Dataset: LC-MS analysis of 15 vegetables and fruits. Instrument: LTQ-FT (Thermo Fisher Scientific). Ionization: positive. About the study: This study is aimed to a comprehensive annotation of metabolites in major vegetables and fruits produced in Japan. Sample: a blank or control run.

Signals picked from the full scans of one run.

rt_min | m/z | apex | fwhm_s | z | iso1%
88.28 | 796.543 | 3.9e3 | 14 | 1 | 46
88.31 | 690.443 | 6.0e3 | 20 | - | -
88.31 | 736.470 | 4.7e3 | 27 | - | -
88.31 | 409.148 | 3.6e3 | 14 | - | -
88.31 | 502.146 | 3.5e3 | 43 | - | -
88.31 | 279.232 | 3.4e3 | 63 | - | -
88.35 | 526.038 | 7.5e3 | 18 | - | -
88.35 | 480.297 | 5.5e3 | 25 | - | -
88.35 | 329.287 | 4.1e3 | 38 | - | -
88.47 | 690.454 | 5.6e3 | 11 | - | -
88.47 | 359.261 | 5.3e3 | 20 | 1 | 36
88.47 | 480.323 | 4.6e3 | 14 | - | -
88.47 | 736.484 | 4.4e3 | 7 | - | -
88.47 | 1104.710 | 3.6e3 | 11 | - | -
88.50 | 297.242 | 6.4e3 | 16 | - | -
88.50 | 649.838 | 5.8e3 | 25 | - | -
88.50 | 354.319 | 4.1e3 | 14 | - | -
88.50 | 390.303 | 3.7e3 | 88 | - | -
88.50 | 323.240 | 3.3e3 | 29 | - | -
88.54 | 581.432 | 7.0e3 | 18 | - | -
88.58 | 552.360 | 5.7e3 | 23 | - | -
88.58 | 671.542 | 3.5e3 | 233 | - | -
88.62 | 690.419 | 6.3e3 | 16 | - | -
88.62 | 613.703 | 5.2e3 | 16 | - | -
88.62 | 581.406 | 5.2e3 | 36 | - | -
88.62 | 780.232 | 4.5e3 | 20 | - | -
88.62 | 752.516 | 4.0e3 | 25 | 1 | 46
88.62 | 653.571 | 3.4e3 | 11 | - | -
88.65 | 552.342 | 7.2e3 | 11 | - | -
88.65 | 644.591 | 7.0e3 | 77 | - | -
88.65 | 480.302 | 6.6e3 | 63 | - | -
88.65 | 342.254 | 4.9e3 | 27 | - | -
88.65 | 581.395 | 4.8e3 | 29 | - | -
88.65 | 354.318 | 4.8e3 | 16 | - | -
88.65 | 441.875 | 4.2e3 | 14 | - | -
88.65 | 736.444 | 4.1e3 | 14 | - | -
88.65 | 789.044 | 3.8e3 | 14 | - | -
88.65 | 502.130 | 3.7e3 | 32 | - | -
88.69 | 526.027 | 5.0e3 | 18 | - | -
88.69 | 552.327 | 4.1e3 | 14 | - | -
88.69 | 338.342 | 3.4e3 | 43 | - | -
88.73 | 297.242 | 6.8e3 | 14 | - | -
88.77 | 649.820 | 8.2e3 | 25 | - | -
88.77 | 480.306 | 6.6e3 | 38 | - | -
88.77 | 359.261 | 5.3e3 | 11 | - | -
88.77 | 409.150 | 4.3e3 | 13 | - | -
88.77 | 376.288 | 3.2e3 | 23 | - | -
88.77 | 849.750 | 3.2e3 | 72 | - | -
88.80 | 690.428 | 7.8e3 | 41 | - | -
88.80 | 1104.664 | 4.4e3 | 25 | - | -
88.80 | 380.938 | 4.3e3 | 86 | - | -
88.80 | 441.882 | 4.3e3 | 59 | - | -
88.80 | 471.246 | 4.0e3 | 41 | - | -
88.80 | 789.058 | 3.5e3 | 38 | - | -
88.88 | 640.560 | 3.7e3 | 79 | - | -
88.88 | 532.582 | 3.1e3 | 113 | - | -
88.95 | 342.254 | 4.3e3 | 27 | - | -
88.99 | 708.490 | 5.6e3 | 18 | 1 | 48
88.99 | 613.736 | 5.5e3 | 25 | - | -
88.99 | 329.287 | 4.5e3 | 27 | - | -
88.99 | 325.256 | 3.7e3 | 48 | 1 | 29
89.03 | 354.319 | 5.1e3 | 23 | - | -
89.07 | 338.342 | 5.1e3 | 48 | 1 | 26
89.11 | 526.049 | 7.1e3 | 23 | - | -
89.11 | 409.150 | 4.0e3 | 25 | - | -
89.14 | 736.454 | 5.2e3 | 57 | - | -
89.14 | 1380.799 | 4.7e3 | 54 | - | -
89.14 | 279.232 | 3.7e3 | 25 | - | -
89.14 | 376.288 | 3.3e3 | 20 | - | -
89.18 | 329.287 | 5.0e3 | 30 | - | -
89.18 | 426.288 | 3.6e3 | 36 | - | -
89.18 | 789.072 | 3.3e3 | 34 | - | -
89.18 | 654.539 | 3.1e3 | 120 | - | -
89.22 | 391.284 | 5.6e3 | 70 | - | -
89.26 | 526.056 | 7.1e3 | 25 | - | -
89.30 | 324.207 | 8.1e3 | 50 | - | -
89.30 | 664.463 | 7.5e3 | 25 | 1 | 24
89.30 | 480.311 | 5.8e3 | 50 | - | -
89.30 | 441.888 | 4.3e3 | 32 | - | -
89.33 | 354.319 | 4.8e3 | 11 | - | -
89.33 | 1104.671 | 3.6e3 | 14 | - | -
89.33 | 281.247 | 3.4e3 | 25 | - | -
89.37 | 502.131 | 4.3e3 | 47 | - | -
89.37 | 249.206 | 4.1e3 | 18 | - | -
89.41 | 581.411 | 8.0e3 | 14 | - | -
89.41 | 552.340 | 7.3e3 | 34 | - | -
89.41 | 342.254 | 4.7e3 | 18 | - | -
89.41 | 409.145 | 4.1e3 | 29 | - | -
89.41 | 920.555 | 3.4e3 | 54 | - | -
89.45 | 354.319 | 4.4e3 | 11 | - | -
89.45 | 323.240 | 3.9e3 | 52 | - | -
89.45 | 502.140 | 3.7e3 | 9 | - | -
89.48 | 526.053 | 6.9e3 | 47 | - | -
89.48 | 512.273 | 4.6e3 | 9 | - | -
89.48 | 441.875 | 4.5e3 | 45 | - | -
89.48 | 428.337 | 4.2e3 | 59 | - | -
89.52 | 649.827 | 6.5e3 | 54 | - | -
89.52 | 325.256 | 4.3e3 | 27 | - | -
89.52 | 426.288 | 4.0e3 | 25 | - | -
89.52 | 409.157 | 3.7e3 | 61 | - | -
89.52 | 502.150 | 3.2e3 | 38 | - | -
89.56 | 690.395 | 6.0e3 | 7 | - | -
89.56 | 338.342 | 5.3e3 | 14 | - | -
89.56 | 300.289 | 5.2e3 | 9 | - | -
89.56 | 552.318 | 4.5e3 | 20 | - | -
89.56 | 526.029 | 4.3e3 | 20 | - | -
89.56 | 480.280 | 4.0e3 | 14 | - | -
89.60 | 793.244 | 3.9e3 | 57 | - | -
89.60 | 249.206 | 3.9e3 | 32 | - | -
89.60 | 519.139 | 3.4e3 | 20 | - | -
89.64 | 620.437 | 6.9e3 | 18 | 1 | 39
89.64 | 552.356 | 6.4e3 | 45 | - | -
89.64 | 613.743 | 5.1e3 | 20 | - | -
89.64 | 526.069 | 5.1e3 | 18 | - | -
89.67 | 613.715 | 8.1e3 | 23 | - | -
89.67 | 552.346 | 7.8e3 | 50 | - | -
89.67 | 1104.652 | 5.4e3 | 27 | - | -
89.67 | 789.061 | 4.1e3 | 16 | - | -
89.67 | 381.243 | 3.3e3 | 20 | - | -
89.71 | 329.287 | 4.2e3 | 11 | - | -
89.71 | 376.288 | 4.2e3 | 29 | - | -
89.79 | 581.435 | 7.0e3 | 16 | - | -
89.79 | 613.735 | 7.0e3 | 11 | - | -
89.79 | 649.836 | 5.9e3 | 14 | - | -
89.79 | 552.366 | 5.3e3 | 27 | - | -
89.79 | 283.282 | 5.0e3 | 11 | - | -
89.79 | 354.319 | 4.5e3 | 25 | - | -
89.86 | 613.708 | 8.2e3 | 27 | - | -
89.86 | 324.207 | 7.2e3 | 14 | - | -
89.86 | 338.342 | 6.3e3 | 16 | - | -
89.86 | 359.261 | 6.1e3 | 86 | - | -
89.86 | 445.120 | 3.9e3 | 79 | - | -
89.86 | 789.049 | 3.6e3 | 20 | - | -
89.86 | 279.232 | 3.3e3 | 32 | - | -
89.86 | 920.536 | 3.3e3 | 14 | - | -
89.86 | 281.247 | 3.3e3 | 47 | - | -
89.86 | 519.139 | 3.1e3 | 81 | - | -
89.90 | 297.242 | 7.2e3 | 23 | - | -
89.94 | 552.327 | 5.3e3 | 14 | - | -
89.94 | 1380.772 | 4.5e3 | 11 | - | -
89.94 | 381.243 | 4.3e3 | 16 | - | -
89.94 | 342.254 | 4.3e3 | 14 | - | -
89.94 | 441.862 | 3.8e3 | 16 | - | -
89.94 | 325.256 | 3.4e3 | 11 | - | -
89.97 | 581.383 | 5.7e3 | 11 | - | -
89.97 | 480.289 | 5.0e3 | 9 | - | -
89.97 | 329.287 | 4.3e3 | 23 | - | -
89.97 | 581.367 | 3.6e3 | 9 | - | -
89.97 | 532.582 | 3.2e3 | 31 | - | -
90.01 | 640.560 | 3.6e3 | 72 | - | -
90.01 | 376.288 | 3.5e3 | 13 | - | -
90.01 | 409.138 | 3.3e3 | 14 | - | -
90.05 | 576.411 | 4.8e3 | 27 | - | -
90.09 | 581.432 | 7.4e3 | 16 | - | -
90.09 | 324.207 | 6.7e3 | 18 | - | -
90.09 | 381.243 | 4.4e3 | 34 | - | -
90.09 | 323.240 | 4.0e3 | 20 | - | -
90.12 | 283.263 | 3.2e3 | 16 | - | -
90.16 | 426.288 | 4.6e3 | 47 | - | -
90.16 | 376.288 | 4.3e3 | 9 | - | -
90.16 | 371.101 | 4.0e3 | 100 | - | -
90.27 | 297.242 | 7.8e3 | 38 | - | -
90.27 | 613.711 | 7.4e3 | 25 | - | -
90.27 | 781.226 | 3.5e3 | 14 | - | -
90.31 | 613.725 | 6.8e3 | 9 | - | -
90.31 | 690.438 | 6.7e3 | 9 | - | -
90.31 | 649.826 | 5.9e3 | 16 | - | -
90.31 | 279.232 | 3.3e3 | 14 | - | -
90.39 | 359.261 | 5.3e3 | 9 | - | -
90.39 | 380.933 | 3.1e3 | 29 | - | -
90.39 | 254.089 | 3.1e3 | 13 | - | -
90.42 | 526.043 | 7.2e3 | 34 | - | -
90.42 | 324.207 | 6.6e3 | 27 | - | -
90.42 | 342.254 | 4.5e3 | 16 | - | -
90.42 | 789.036 | 3.6e3 | 20 | - | -
90.46 | 581.412 | 7.7e3 | 23 | - | -
90.46 | 552.343 | 5.9e3 | 13 | - | -
90.46 | 480.299 | 5.3e3 | 18 | - | -
90.46 | 329.287 | 5.2e3 | 27 | - | -
90.46 | 384.347 | 4.5e3 | 45 | - | -
90.46 | 777.203 | 4.4e3 | 228 | - | -
90.46 | 502.131 | 4.1e3 | 25 | - | -
90.50 | 391.284 | 5.0e3 | 23 | 1 | 37
90.50 | 325.256 | 4.0e3 | 74 | - | -
90.50 | 654.539 | 4.0e3 | 74 | - | -
90.50 | 428.337 | 3.8e3 | 27 | - | -
90.50 | 323.240 | 3.2e3 | 63 | - | -
90.54 | 690.393 | 6.3e3 | 16 | - | -
90.54 | 480.278 | 5.7e3 | 23 | - | -
90.58 | 338.342 | 6.3e3 | 45 | - | -
90.58 | 409.126 | 4.2e3 | 25 | - | -
90.58 | 502.109 | 4.0e3 | 23 | - | -
90.58 | 441.858 | 3.9e3 | 20 | - | -
90.58 | 198.185 | 3.5e3 | 65 | - | -
90.61 | 581.390 | 8.1e3 | 14 | - | -
90.61 | 649.792 | 7.2e3 | 11 | - | -
90.61 | 552.323 | 5.7e3 | 11 | - | -
90.65 | 526.021 | 7.9e3 | 14 | - | -
90.65 | 690.402 | 6.9e3 | 11 | - | -
90.65 | 480.281 | 5.4e3 | 18 | - | -
